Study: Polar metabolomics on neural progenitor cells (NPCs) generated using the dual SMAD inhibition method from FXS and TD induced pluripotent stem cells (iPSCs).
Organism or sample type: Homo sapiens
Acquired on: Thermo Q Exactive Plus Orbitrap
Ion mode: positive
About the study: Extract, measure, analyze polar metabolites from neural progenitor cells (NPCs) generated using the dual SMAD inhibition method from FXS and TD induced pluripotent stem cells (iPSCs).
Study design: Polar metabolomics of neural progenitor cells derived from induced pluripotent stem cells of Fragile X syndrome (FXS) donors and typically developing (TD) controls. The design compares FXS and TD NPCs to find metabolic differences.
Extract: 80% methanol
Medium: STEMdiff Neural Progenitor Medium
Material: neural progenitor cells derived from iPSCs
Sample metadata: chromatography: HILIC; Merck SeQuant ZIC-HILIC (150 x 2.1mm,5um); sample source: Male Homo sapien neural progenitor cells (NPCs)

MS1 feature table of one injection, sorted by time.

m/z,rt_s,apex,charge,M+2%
157.079,345,1.7e5,-,-
194.085,346,2.8e5,-,-
128.071,346,2.2e5,-,-
409.211,346,2.1e5,-,-
360.180,346,2.0e5,-,-
87.027,346,1.7e5,-,-
220.118,346,1.6e5,-,-
203.139,346,1.2e5,-,-
74.061,348,5.2e5,-,-
239.082,348,3.2e5,-,-
102.055,348,2.8e5,-,-
710.275,348,2.2e5,-,-
164.092,348,2.1e5,-,-
517.157,348,2.1e5,-,-
391.284,348,1.2e5,-,-
171.077,348,9.7e4,-,-
158.081,348,8.8e4,-,-
101.116,348,7.5e4,-,-
759.267,349,3.7e5,-,-
172.060,349,2.1e5,-,-
761.588,349,1.2e5,-,-
781.248,349,1.1e5,-,-
227.114,349,7.9e4,-,-
149.096,349,7.7e4,-,-
133.097,349,7.7e4,-,-
186.008,349,6.4e4,-,-
114.128,349,4.9e4,-,-
472.176,351,3.1e5,-,-
138.066,351,1.8e5,-,-
543.151,351,1.4e5,-,-
96.045,351,1.2e5,-,-
164.082,351,9.8e4,-,-
159.092,351,8.2e4,-,-
112.076,351,7.2e4,-,-
365.207,351,5.4e4,-,-
379.238,352,4.8e5,1,-
176.038,352,3.4e5,-,-
521.170,352,3.1e5,-,-
163.075,352,1.6e5,-,-
269.099,352,1.5e5,-,-
158.027,352,1.3e5,-,-
118.065,352,1.2e5,-,-
129.066,352,1.1e5,-,-
211.069,352,1.1e5,-,-
301.171,352,1.0e5,-,-
88.040,352,1.0e5,-,-
72.045,352,7.9e4,-,-
362.211,352,7.9e4,-,-
76.076,352,7.2e4,-,-
152.071,352,6.0e4,-,-
119.086,354,3.3e5,-,-
190.107,354,2.5e5,-,-
601.334,354,2.2e5,1,-
168.069,354,7.9e4,-,-
276.067,354,7.7e4,-,-
135.067,354,7.6e4,-,-
201.123,354,6.8e4,-,-
253.129,354,6.7e4,-,-
137.107,354,6.6e4,-,-
284.295,354,6.0e4,-,-
299.044,355,2.2e5,-,-
514.250,355,1.4e5,2,-
279.101,355,1.1e5,-,-
516.426,355,9.7e4,-,-
161.111,355,9.1e4,-,-
354.078,355,6.7e4,-,-
101.035,355,5.9e4,-,-
312.167,355,5.8e4,-,-
139.050,356,3.4e5,-,-
188.176,356,1.2e5,-,-
97.992,356,1.1e5,-,-
124.076,356,6.8e4,-,-
168.077,356,6.5e4,-,-
98.080,356,4.2e4,-,-
172.116,358,2.3e5,-,-
192.024,358,2.2e5,-,-
227.064,358,2.1e5,-,-
132.121,358,1.4e5,-,-
323.062,358,1.3e5,-,-
494.158,358,5.4e4,-,-
126.092,358,5.3e4,-,-
171.138,358,4.2e4,-,-
205.082,359,3.1e5,-,-
504.173,359,1.9e5,-,-
105.045,359,5.7e4,-,-
322.187,359,4.9e4,-,-
108.081,359,4.7e4,-,-
242.284,359,4.2e4,-,-
487.178,361,3.7e5,1,-
204.087,361,3.1e5,-,-
138.055,361,1.7e5,-,-
186.076,361,1.6e5,-,-
222.097,361,1.1e5,-,-
258.108,361,1.0e5,-,-
135.092,361,9.7e4,-,-
471.206,361,8.5e4,-,-
153.077,361,7.9e4,-,-
206.067,361,7.8e4,-,-
270.218,361,6.9e4,-,-
544.457,361,6.8e4,-,-
200.143,361,6.3e4,-,-
185.128,361,6.2e4,-,-
251.070,361,5.9e4,-,-
188.055,361,5.0e4,-,-
197.128,361,4.6e4,-,-
229.236,361,4.0e4,-,-
146.980,362,5.4e5,-,-
126.066,362,2.3e5,-,-
245.136,362,1.7e5,-,-
100.040,362,1.4e5,-,-
289.162,362,6.9e4,-,-
191.093,362,6.7e4,-,-
243.185,362,5.3e4,-,-
113.048,362,5.2e4,-,-
223.155,362,5.2e4,-,-
172.146,362,4.7e4,-,-
167.082,362,4.4e4,-,-
788.614,363,4.2e4,-,-
211.097,363,4.1e4,-,-
188.129,363,3.8e4,-,-
282.048,365,1.6e5,-,-
95.086,365,7.4e4,-,-
278.211,365,5.5e4,-,-
157.061,366,3.9e5,-,-
172.097,366,7.4e4,-,-
323.050,366,5.6e4,-,-
389.034,366,4.6e4,-,-
212.033,366,4.0e4,-,-
220.133,368,1.5e5,-,-
308.091,368,9.2e4,-,-
408.272,368,6.5e4,-,-
173.165,368,5.4e4,-,-
122.007,369,9.8e4,-,-
216.030,369,7.2e4,-,-
136.112,369,6.5e4,-,-
377.229,369,6.0e4,-,-
436.342,369,4.5e4,-,-
154.990,369,4.3e4,-,-
277.180,369,3.4e4,-,-
254.102,371,8.4e4,-,-
267.059,371,7.0e4,-,-
150.091,371,4.6e4,-,-
338.341,371,4.0e4,-,-
120.972,372,6.2e4,-,-
87.056,374,9.0e4,-,-
302.123,374,6.1e4,-,-
186.944,374,5.2e4,-,-
211.133,374,4.0e4,-,-
166.046,374,3.4e4,-,-
187.108,375,4.1e5,1,-
141.051,375,1.3e5,-,-
150.077,375,7.0e4,-,-
396.916,375,6.2e4,-,-
142.159,375,4.7e4,-,-
708.511,375,4.1e4,-,-
144.928,376,1.7e5,-,-
125.038,376,1.2e5,-,-
146.027,376,8.4e4,-,-
174.039,376,6.4e4,-,-
560.470,376,5.9e4,-,-
165.068,376,5.6e4,-,-
134.118,376,5.3e4,-,-
322.910,376,5.1e4,-,-
170.129,376,4.7e4,-,-
120.056,378,4.8e4,-,-
112.095,378,3.9e4,-,-
126.055,379,1.7e5,-,-
147.169,379,6.8e4,-,-
170.118,379,6.1e4,-,-
217.068,379,4.7e4,-,-
199.108,379,4.1e4,-,-
244.079,381,4.1e5,-,-
257.074,381,1.1e5,-,-
220.041,381,9.9e4,-,-
198.124,381,6.4e4,-,-
174.998,381,6.3e4,-,-
115.087,382,2.6e5,-,-
136.087,382,2.2e5,-,-
118.082,382,1.8e5,-,-
362.101,382,1.7e5,-,-
202.043,382,1.7e5,-,-
279.093,382,1.3e5,-,-
166.098,382,9.7e4,-,-
126.103,382,7.9e4,-,-
235.081,382,7.7e4,-,-
226.123,382,7.1e4,-,-
96.056,382,7.0e4,-,-
165.077,382,6.4e4,-,-
131.061,382,5.6e4,-,-
168.066,382,5.4e4,-,-
260.053,382,5.4e4,-,-
99.067,382,4.9e4,-,-
400.136,382,4.1e4,-,-
105.070,382,3.7e4,-,-
166.072,384,2.7e5,-,-
284.197,384,1.7e5,-,-
221.075,384,1.6e5,-,-
356.185,384,1.5e5,-,-
193.095,384,1.5e5,-,-
301.111,384,9.6e4,-,-
112.112,384,8.4e4,-,-
384.083,384,7.2e4,-,-
663.454,384,6.7e4,-,-
155.082,384,6.7e4,-,-
448.290,384,6.4e4,-,-
236.149,384,6.4e4,-,-
117.066,384,6.3e4,-,-
428.275,384,5.8e4,-,-
226.180,384,5.3e4,-,-
106.087,384,5.3e4,-,-
162.050,385,5.2e5,-,-
288.203,385,2.4e5,-,-
222.108,385,1.9e5,-,-
298.161,385,1.7e5,-,-
320.143,385,1.6e5,-,-
144.066,385,1.5e5,-,-
208.100,385,1.2e5,-,-
196.064,385,1.1e5,-,-
175.071,385,8.3e4,-,-
234.185,385,8.1e4,-,-
263.135,385,7.6e4,-,-
190.050,385,7.3e4,-,-
278.123,385,7.3e4,-,-
314.138,385,6.4e4,-,-
143.040,385,5.7e4,-,-
312.167,385,5.2e4,-,-
234.134,385,4.6e4,-,-
122.081,386,3.6e5,-,-
217.118,386,2.1e5,-,-
339.264,386,1.4e5,-,-
257.124,386,1.3e5,-,-
162.076,386,1.2e5,-,-
407.159,386,1.0e5,-,-
238.086,386,1.0e5,-,-
150.103,386,9.2e4,-,-
214.099,386,9.1e4,-,-
260.197,386,9.0e4,-,-
198.974,386,8.8e4,-,-
364.171,386,8.3e4,-,-
212.085,386,7.2e4,-,-
176.092,386,6.3e4,-,-
175.119,386,6.1e4,-,-
244.098,386,5.8e4,-,-
313.176,386,5.7e4,-,-
209.154,386,4.5e4,-,-
194.154,386,4.2e4,-,-
378.133,388,1.6e5,-,-
118.099,388,8.6e4,-,-
488.395,388,6.1e4,-,-
237.052,388,5.6e4,-,-
153.066,388,5.2e4,-,-
409.183,388,4.5e4,-,-
124.041,389,1.1e5,-,-
270.145,389,9.0e4,-,-
103.087,389,8.1e4,-,-
177.113,389,7.2e4,-,-
107.071,389,6.5e4,-,-
377.229,389,6.0e4,-,-
273.189,389,5.9e4,-,-
400.115,389,5.2e4,-,-
211.133,389,4.8e4,-,-
322.055,391,4.1e5,-,-
108.056,391,1.0e5,-,-
144.138,391,9.5e4,-,-
182.092,391,7.0e4,-,-
225.196,391,5.6e4,-,-
372.199,391,5.6e4,-,-
145.097,392,2.2e5,-,-
388.342,392,2.0e5,-,-
131.082,392,8.5e4,-,-
128.082,392,8.2e4,-,-
154.134,392,7.8e4,-,-
400.887,392,7.2e4,-,-
198.113,392,4.8e4,-,-
319.114,394,2.4e5,-,-
310.176,394,1.4e5,-,-
173.092,394,8.4e4,-,-
116.054,395,5.3e5,-,-
116.093,395,3.0e5,-,-
155.154,395,2.2e5,-,-
163.098,395,1.7e5,-,-
200.027,395,1.5e5,-,-
382.877,395,8.9e4,-,-
116.085,396,5.6e5,-,-
116.046,396,3.4e5,-,-
297.080,396,3.0e5,-,-
220.093,396,2.5e5,-,-
116.049,396,1.9e5,-,-
154.098,396,1.5e5,-,-
183.102,396,1.3e5,-,-
138.053,398,5.1e5,-,-
169.134,398,2.8e5,-,-
337.179,398,2.0e5,-,-
157.079,398,1.9e5,-,-
80.050,398,1.6e5,-,-
171.153,398,1.6e5,-,-
384.144,398,1.6e5,-,-
99.092,398,1.5e5,-,-
171.145,398,1.4e5,-,-
197.165,398,1.3e5,-,-
178.107,398,1.3e5,-,-
155.118,398,1.1e5,-,-
250.201,398,1.1e5,-,-
259.190,398,8.9e4,-,-
88.022,399,5.4e5,-,-
98.060,399,3.7e5,-,-
390.148,399,2.5e5,-,-
294.130,399,2.2e5,-,-
154.027,399,1.9e5,-,-
142.948,399,1.6e5,-,-
170.092,399,1.5e5,-,-
115.768,399,1.4e5,-,-
310.107,399,1.2e5,-,-
94.066,399,1.0e5,-,-
327.158,401,4.4e5,-,-
116.375,401,2.2e5,-,-
213.160,401,1.2e5,-,-
139.087,401,1.2e5,-,-
261.121,401,9.0e4,-,-
215.154,402,5.2e5,-,-
109.076,402,4.8e5,-,-
129.139,402,3.6e5,-,-
129.102,402,3.4e5,-,-
148.076,402,1.6e5,-,-
213.094,402,1.1e5,-,-
363.090,403,1.8e5,-,-
137.082,403,1.7e5,-,-
434.177,403,1.7e5,-,-
71.063,403,1.6e5,-,-
206.102,403,1.2e5,-,-
416.373,403,9.3e4,-,-
241.154,405,3.9e5,-,-
456.159,405,1.4e5,-,-
211.105,405,1.4e5,-,-
91.030,405,1.3e5,-,-
188.176,405,9.6e4,-,-
91.055,406,5.2e5,-,-
121.065,406,1.4e5,-,-
242.019,406,1.4e5,-,-
159.157,406,9.7e4,-,-
167.093,406,9.2e4,-,-
116.682,408,1.9e5,-,-
429.101,408,8.7e4,-,-
236.073,408,8.2e4,-,-
245.113,408,5.4e4,-,-
90.092,409,5.1e5,-,-
95.050,409,2.5e5,-,-
118.065,409,2.1e5,-,-
149.060,409,1.6e5,-,-
391.284,409,1.1e5,-,-
190.126,409,8.5e4,-,-
128.082,409,8.3e4,-,-
457.190,409,7.9e4,-,-
175.090,409,7.0e4,-,-
219.134,409,5.4e4,-,-
209.069,409,4.3e4,-,-
122.081,411,4.6e5,-,-
146.980,411,3.9e5,-,-
209.139,411,1.2e5,-,-
182.073,411,1.2e5,-,-
286.103,411,9.7e4,-,-
156.138,411,9.3e4,-,-
94.046,411,9.3e4,-,-
137.071,411,8.9e4,-,-
362.211,411,8.2e4,-,-
237.196,411,7.2e4,-,-
261.144,411,6.2e4,-,-
129.055,411,6.2e4,-,-
248.027,412,1.3e5,-,-
218.114,412,1.2e5,-,-
224.059,412,7.4e4,-,-
205.086,412,7.3e4,-,-
385.219,412,6.4e4,-,-
151.087,412,6.3e4,-,-
218.025,412,4.9e4,-,-
82.066,412,4.7e4,-,-
322.187,412,4.5e4,-,-
228.196,412,4.4e4,-,-
139.098,412,4.3e4,-,-
288.203,413,1.7e5,-,-
134.081,413,8.0e4,-,-
206.067,413,7.9e4,-,-
193.108,413,6.2e4,-,-
185.129,413,5.2e4,-,-
229.155,415,2.3e5,-,-
255.101,415,1.7e5,-,-
97.992,415,1.4e5,-,-
277.083,415,1.1e5,-,-
220.925,415,7.4e4,-,-
166.046,415,6.2e4,-,-
142.061,415,5.1e4,-,-
93.041,415,4.9e4,-,-
166.064,416,8.9e4,-,-
120.973,416,7.2e4,-,-
230.114,416,7.2e4,-,-
103.087,416,6.0e4,-,-
119.086,418,3.4e5,-,-
380.241,418,1.2e5,-,-
82.014,418,7.8e4,-,-
150.103,418,6.9e4,-,-
